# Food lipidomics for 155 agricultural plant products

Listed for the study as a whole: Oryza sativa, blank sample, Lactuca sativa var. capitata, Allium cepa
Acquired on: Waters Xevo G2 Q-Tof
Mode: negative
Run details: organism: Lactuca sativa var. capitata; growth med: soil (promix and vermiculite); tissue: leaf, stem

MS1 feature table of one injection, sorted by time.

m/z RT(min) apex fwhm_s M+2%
322.7185 14.21 3.2e2 3 -
252.9968 14.21 4.3e2 1 -
234.7571 14.21 2.1e2 3 -
143.8644 14.21 1.5e2 2 -
146.9637 14.22 1.6e2 2 -
130.9653 14.23 3.2e2 1 -
144.8808 14.23 2.9e2 3 -
219.8401 14.23 2.3e2 1 -
341.0459 14.23 2.3e2 3 -
278.7417 14.24 2.1e2 3 -
320.7075 14.24 3.7e2 2 -
137.0110 14.24 1.5e2 3 -
187.8628 14.24 3.4e2 5 -
212.8971 14.25 2.6e2 2 -
160.8387 14.25 2.7e2 1 -
178.9753 14.25 1.9e2 3 -
166.9089 14.25 1.8e2 1 -
228.9759 14.25 1.7e2 1 -
146.9645 14.25 1.6e2 2 -
276.7420 14.26 2.4e2 2 -
299.0013 14.27 1.8e2 1 -
137.0036 14.27 2.7e2 3 -
184.9204 14.27 1.9e2 3 -
206.9726 14.28 3.4e2 5 -
232.7669 14.28 2.0e2 2 -
106.0403 14.29 2.8e2 2 -
162.8372 14.29 3.8e2 2 -
252.9913 14.29 2.8e2 1 -
136.8601 14.30 4.1e2 1 -
141.8670 14.30 3.7e2 1 -
320.7175 14.30 3.6e2 4 -
189.8571 14.30 2.8e2 2 -
166.9051 14.30 2.5e2 1 -
180.8402 14.31 6.5e2 4 -
143.8647 14.32 1.8e2 1 -
221.8444 14.33 1.5e2 1 -
278.7412 14.34 2.4e2 4 -
228.9791 14.34 1.6e2 3 -
106.0387 14.34 1.6e2 2 -
341.0475 14.34 1.6e2 4 -
203.9387 14.34 1.6e2 2 -
232.7628 14.35 4.1e2 3 -
322.7127 14.35 3.9e2 1 -
164.8331 14.35 3.0e2 2 -
320.7103 14.35 2.1e2 3 -
210.9527 14.36 4.9e2 3 -
187.8612 14.36 4.9e2 3 -
206.9731 14.37 3.7e2 4 -
219.8496 14.37 2.5e2 3 -
134.0356 14.37 3.4e2 1 -
102.9507 14.37 2.0e2 5 -
252.9951 14.37 1.7e2 1 -
256.9569 14.37 1.9e2 2 -
176.8456 14.38 6.3e2 5 -
162.8394 14.38 3.4e2 5 -
141.8677 14.38 2.0e2 1 -
320.7216 14.38 1.8e2 1 -
146.9391 14.38 1.9e2 4 -
136.0518 14.38 1.9e2 3 -
134.8686 14.39 5.1e2 3 -
232.7670 14.39 1.8e2 1 -
174.9575 14.39 2.0e2 2 -
228.9797 14.39 1.7e2 1 -
180.8391 14.40 5.3e2 2 -
341.0542 14.40 2.4e2 2 -
182.8390 14.40 1.8e2 1 -
187.8603 14.41 4.8e2 2 -
252.9946 14.41 3.3e2 2 -
160.8429 14.42 3.1e2 5 -
214.8808 14.43 1.8e2 2 -
182.9576 14.43 1.6e2 3 -
143.8640 14.44 5.3e2 2 -
162.8396 14.45 4.3e2 2 -
341.0475 14.45 2.8e2 1 -
695.4552 14.46 3.1e2 1 -
141.8704 14.47 3.3e2 4 -
203.9402 14.47 1.5e2 2 -
184.9188 14.48 1.8e2 2 -
174.9530 14.48 5.3e2 2 -
